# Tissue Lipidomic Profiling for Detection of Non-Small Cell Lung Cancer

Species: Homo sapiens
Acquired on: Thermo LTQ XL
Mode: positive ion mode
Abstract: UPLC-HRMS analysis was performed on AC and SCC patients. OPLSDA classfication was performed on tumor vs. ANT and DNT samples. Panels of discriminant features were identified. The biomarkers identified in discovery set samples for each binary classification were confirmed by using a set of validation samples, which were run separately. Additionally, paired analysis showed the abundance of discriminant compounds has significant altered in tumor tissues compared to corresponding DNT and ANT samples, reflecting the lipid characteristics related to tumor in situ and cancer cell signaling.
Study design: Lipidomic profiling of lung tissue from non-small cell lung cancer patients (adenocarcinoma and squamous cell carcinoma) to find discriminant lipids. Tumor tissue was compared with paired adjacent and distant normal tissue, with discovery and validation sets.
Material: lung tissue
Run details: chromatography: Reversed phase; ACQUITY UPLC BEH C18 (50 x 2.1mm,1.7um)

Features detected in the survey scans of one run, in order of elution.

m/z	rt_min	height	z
406.329	12.64	5.3e6	-
452.322	12.64	4.3e6	-
365.105	12.64	2.6e6	-
579.590	12.64	1.5e6	-
281.267	12.64	7.9e5	-
146.165	12.66	1.3e6	-
130.159	12.66	8.8e5	-
891.666	12.66	7.6e5	-
442.400	12.68	1.6e6	-
648.628	12.68	1.5e6	-
850.631	12.68	1.4e6	-
356.352	12.68	9.6e5	-
656.619	12.68	9.6e5	-
770.649	12.68	9.2e5	-
828.694	12.70	6.4e6	-
680.480	12.70	4.2e6	-
578.587	12.70	4.0e6	-
369.351	12.70	3.8e6	-
1116.777	12.70	1.5e6	-
149.023	12.70	1.1e6	-
667.642	12.70	9.1e5	-
502.293	12.70	8.7e5	-
875.720	12.70	8.5e5	-
687.573	12.70	8.3e5	-
801.653	12.72	6.3e6	-
756.551	12.72	3.4e6	-
699.611	12.72	1.2e6	-
721.506	12.72	1.1e6	-
802.689	12.74	3.6e6	-
114.092	12.74	1.5e6	-
296.258	12.74	1.4e6	-
481.312	12.74	1.2e6	-
295.227	12.74	1.1e6	-
1156.769	12.74	9.5e5	-
261.242	12.74	7.7e5	-
1134.787	12.76	1.0e7	1
589.555	12.76	2.9e6	-
407.332	12.76	1.6e6	-
666.639	12.76	1.4e6	-
800.651	12.77	9.6e6	-
122.081	12.77	5.3e6	-
318.300	12.77	1.5e6	-
352.321	12.77	9.9e5	-
1117.779	12.77	9.3e5	-
226.180	12.77	8.8e5	-
337.273	12.80	3.1e6	1
845.711	12.80	1.6e6	1
144.982	12.80	1.2e6	-
102.128	12.81	1.8e6	-
462.298	12.81	1.7e6	-
631.621	12.81	1.1e6	-
603.534	12.83	7.8e6	1
659.501	12.83	7.7e6	1
832.620	12.83	5.4e6	-
480.308	12.83	3.7e6	-
698.608	12.83	2.5e6	-
621.545	12.83	1.5e6	-
167.013	12.83	1.4e6	-
144.102	12.85	1.7e6	-
1137.796	12.85	1.2e6	-
849.706	12.87	3.4e6	1
1110.777	12.87	1.7e6	-
590.559	12.87	1.6e6	-
654.566	12.87	1.3e6	1
824.615	12.89	3.6e6	1
833.620	12.89	2.8e6	-
775.668	12.91	2.0e6	1
642.580	12.91	1.2e6	-
1108.771	12.93	5.8e6	1
291.216	12.93	9.4e5	-
851.638	12.95	3.7e6	1
269.211	12.95	1.4e6	-
146.060	12.95	1.1e6	-
814.751	12.97	7.2e6	-
815.771	12.97	1.9e6	-
872.742	12.97	1.4e6	-
815.306	12.97	1.2e6	-
604.601	12.97	1.1e6	-
426.319	12.99	1.2e6	-
813.559	13.03	3.0e6	-
858.619	13.03	1.3e6	-
871.738	13.05	1.8e6	-
813.809	13.09	4.1e6	-
745.252	13.09	1.0e6	-
203.669	13.11	2.6e6	-
274.092	13.13	1.1e6	-
814.946	13.13	8.1e5	-
203.418	13.14	6.5e6	2
814.322	13.14	3.9e6	-
707.576	13.14	1.3e6	-
203.546	13.14	9.3e5	-
795.672	13.16	1.7e6	-
833.159	13.16	7.9e5	-
813.787	13.20	6.2e6	1
369.428	13.22	8.7e5	-
733.591	13.24	3.8e6	-
892.677	13.24	3.5e6	1
972.733	13.26	7.2e6	1
814.061	13.26	1.3e6	-
577.575	13.28	6.1e6	1
196.914	13.30	4.2e6	-
787.072	13.30	2.4e6	2
819.691	13.32	4.2e6	1
866.664	13.32	3.5e6	-
197.165	13.32	1.9e6	-
946.719	13.34	3.5e6	1
810.653	13.34	2.3e6	-
657.234	13.34	1.5e6	-
632.635	13.36	2.5e6	-
827.671	13.36	1.6e6	-
651.650	13.36	1.5e6	-
274.092	13.36	1.4e6	-
789.284	13.36	1.3e6	-
788.734	13.37	2.9e6	-
814.326	13.37	2.6e6	-
867.664	13.37	2.4e6	-
610.592	13.37	1.6e6	-
845.711	13.37	1.5e6	-
293.211	13.37	1.4e6	-
868.678	13.39	1.1e7	1
664.587	13.39	9.7e6	1
918.693	13.39	2.5e6	1
825.683	13.39	1.5e6	-
787.078	13.39	1.3e6	-
1108.769	13.39	1.3e6	-
843.702	13.39	1.1e6	-
818.686	13.41	2.7e6	-
771.639	13.41	2.6e6	-
861.677	13.41	2.0e6	-
806.604	13.41	2.0e6	-
805.679	13.41	1.6e6	-
830.681	13.41	1.6e6	-
856.679	13.41	1.3e6	-
262.253	13.41	1.2e6	-
369.428	13.41	7.7e5	-
785.653	13.43	5.3e6	1
809.652	13.43	5.0e6	-
718.538	13.43	2.2e6	-
705.668	13.43	1.7e6	-
745.623	13.43	1.1e6	-
858.619	13.43	1.0e6	-
672.596	13.43	9.7e5	-
672.628	13.45	5.6e6	1
654.617	13.45	3.0e6	1
896.708	13.45	2.5e6	-
794.566	13.45	1.3e6	-
1110.786	13.45	1.3e6	-
184.069	13.45	1.1e6	-
776.559	13.45	1.1e6	-
1134.786	13.45	9.8e5	-
792.671	13.47	8.9e6	1
902.700	13.47	5.3e6	1
850.632	13.47	5.3e6	1
718.573	13.47	4.9e6	-
773.654	13.47	4.5e6	-
698.608	13.47	3.9e6	1
724.528	13.47	2.7e6	1
770.605	13.47	2.0e6	-
772.584	13.47	1.9e6	-
798.598	13.47	1.5e6	-
759.224	13.47	1.4e6	-
755.573	13.47	1.3e6	-
768.586	13.47	8.5e5	-
269.211	13.47	7.7e5	-
810.600	13.49	1.1e7	1
799.668	13.49	9.5e6	1
894.694	13.49	7.0e6	1
748.582	13.49	5.3e6	1
849.707	13.49	4.6e6	1
783.609	13.49	3.6e6	-
370.355	13.49	2.8e6	-
845.610	13.49	2.7e6	-
824.653	13.49	2.6e6	1
794.605	13.49	2.4e6	1
577.519	13.49	1.8e6	-
633.580	13.49	1.7e6	-
688.587	13.49	1.5e6	-
114.092	13.49	1.2e6	-
729.562	13.49	1.1e6	-
719.542	13.49	1.1e6	-
766.655	13.51	1.1e7	1
824.615	13.51	1.0e7	1
744.589	13.51	4.1e6	1
769.556	13.51	2.4e6	1
750.542	13.51	2.3e6	-
1122.788	13.51	2.2e6	1
687.629	13.51	1.4e6	-
627.535	13.51	1.4e6	-
629.550	13.51	1.1e6	-
354.337	13.51	1.0e6	-
610.540	13.51	1.0e6	-
655.566	13.51	9.4e5	-
593.597	13.53	2.7e6	1
731.607	13.53	2.5e6	-
868.605	13.53	2.2e6	-
605.605	13.53	2.0e6	-
870.622	13.53	1.5e6	-
814.560	13.53	1.4e6	-
337.274	13.53	1.3e6	-
758.570	13.53	1.2e6	-
